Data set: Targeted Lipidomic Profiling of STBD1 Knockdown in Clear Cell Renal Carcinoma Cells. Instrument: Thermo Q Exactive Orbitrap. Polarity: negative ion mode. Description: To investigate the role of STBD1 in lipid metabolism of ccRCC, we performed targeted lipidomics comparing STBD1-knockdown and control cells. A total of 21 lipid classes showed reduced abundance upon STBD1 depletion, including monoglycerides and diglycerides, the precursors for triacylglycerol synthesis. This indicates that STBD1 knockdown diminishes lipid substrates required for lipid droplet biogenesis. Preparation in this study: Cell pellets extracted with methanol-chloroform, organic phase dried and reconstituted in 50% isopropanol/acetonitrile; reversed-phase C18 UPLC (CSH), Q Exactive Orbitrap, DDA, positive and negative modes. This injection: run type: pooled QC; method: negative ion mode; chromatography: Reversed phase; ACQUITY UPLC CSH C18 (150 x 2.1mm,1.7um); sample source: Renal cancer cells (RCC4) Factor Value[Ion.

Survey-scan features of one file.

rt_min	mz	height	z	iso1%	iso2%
7.89	766.5402	3.4e4	-	-	-
7.89	225.0768	2.7e4	-	-	-
7.89	270.2156	1.9e4	-	-	-
7.92	859.5353	1.9e5	-	-	-
7.92	844.5247	1.2e5	-	-	-
7.92	839.4642	1.0e5	-	-	-
7.92	798.5360	8.6e4	-	-	-
7.92	804.4810	8.0e4	1	65	-
7.92	975.4392	6.2e4	-	-	-
7.92	734.5335	5.5e4	-	-	-
7.92	233.1028	5.4e4	-	-	-
7.92	804.5750	4.9e4	-	-	-
7.92	229.9202	4.1e4	-	-	-
7.92	962.5362	3.3e4	-	-	-
7.92	211.1336	3.2e4	-	-	-
7.92	222.8777	2.9e4	-	-	-
7.92	502.1385	2.5e4	-	-	-
7.94	752.5444	1.9e5	-	-	-
7.94	1045.5268	9.8e4	-	-	-
7.94	894.5483	7.2e4	-	-	-
7.94	772.5160	6.1e4	-	-	-
7.94	271.1916	4.3e4	-	-	-
7.97	915.5997	1.3e5	-	-	-
7.97	1191.7696	5.9e4	-	-	-
7.97	843.5236	3.2e4	-	-	-
8.00	520.9105	4.2e4	-	-	-
8.00	446.9060	4.2e4	-	-	-
8.00	442.8935	2.2e4	-	-	-
8.02	788.5457	1.9e5	1	56	-
8.02	898.4826	1.5e5	1	57	-
8.02	680.4865	6.1e4	-	-	-
8.02	820.4664	5.2e4	-	-	-
8.02	856.5318	3.3e4	-	-	-
8.05	971.5080	1.3e5	-	-	-
8.05	986.5361	5.5e4	-	-	-
8.05	261.1344	4.4e4	-	-	-
8.05	381.2801	4.2e4	-	-	-
8.05	339.2330	3.2e4	-	-	-
8.08	1518.1209	1.3e5	-	-	-
8.08	1019.5153	1.3e5	-	-	-
8.08	918.5474	1.3e5	-	-	-
8.08	893.4929	9.1e4	-	-	-
8.08	873.5121	8.8e4	1	72	-
8.08	361.1633	8.3e4	-	-	-
8.08	1043.5925	7.9e4	-	-	-
8.08	1039.4964	7.3e4	-	-	-
8.08	699.4774	6.3e4	-	-	-
8.08	491.3594	4.2e4	-	-	-
8.11	1450.1328	1.8e5	1	87	-
8.11	311.2018	1.6e5	-	-	-
8.11	764.5558	1.2e5	-	-	-
8.13	221.1543	1.1e5	-	-	-
8.13	256.9550	1.0e5	-	-	-
8.13	892.4883	9.8e4	-	-	-
8.13	809.5490	7.0e4	-	-	-
8.13	239.9489	5.8e4	-	-	-
8.16	873.5504	1.9e5	1	79	-
8.16	924.4998	1.9e5	-	-	-
8.16	242.1759	1.3e5	-	-	-
8.16	377.2727	1.2e5	-	-	-
8.16	421.2267	1.1e5	-	-	-
8.16	239.9028	8.0e4	-	-	-
8.16	487.2814	8.0e4	-	-	-
8.16	241.1806	4.9e4	-	-	-
8.16	473.3065	4.6e4	-	-	-
8.19	700.5287	1.7e5	-	-	-
8.19	821.5333	1.0e5	-	-	-
8.19	255.2328	5.3e4	-	-	-
8.21	943.5067	1.3e5	-	-	-
8.21	997.5220	1.0e5	1	60	-
8.21	954.4916	8.0e4	-	-	-
8.21	221.0243	6.9e4	-	-	-
8.21	367.2643	5.9e4	-	-	-
8.21	247.1185	4.5e4	-	-	-
8.24	1089.5114	1.3e5	-	-	-
8.24	631.3347	1.1e5	1	61	-
8.24	623.3032	1.0e5	-	-	-
8.24	690.5081	9.3e4	-	-	-
8.24	840.5961	9.2e4	-	-	-
8.24	734.4975	8.4e4	-	-	-
8.24	249.9705	5.8e4	-	-	-
8.24	285.2072	5.7e4	-	-	-
8.24	227.1284	5.1e4	-	-	-
8.26	899.5645	1.1e5	1	68	-
8.26	231.9313	1.1e5	-	-	-
8.26	621.3055	1.0e5	-	-	-
8.29	787.5497	1.5e5	-	-	-
8.29	1514.1825	7.1e4	-	-	-
8.29	248.9619	6.3e4	-	-	-
8.32	878.5517	5.1e4	-	-	-
8.32	1042.4769	4.6e4	-	-	-
8.32	339.2328	4.1e4	-	-	-
8.35	830.4961	1.7e5	-	-	-
8.35	1048.4942	1.1e5	-	-	-
8.35	1508.0894	9.2e4	1	86	41
8.35	902.4908	8.6e4	-	-	-
8.35	361.1633	8.4e4	-	-	-
8.35	906.5028	7.8e4	-	-	-
8.35	828.5066	7.4e4	-	-	-
8.35	974.4904	5.9e4	-	-	-
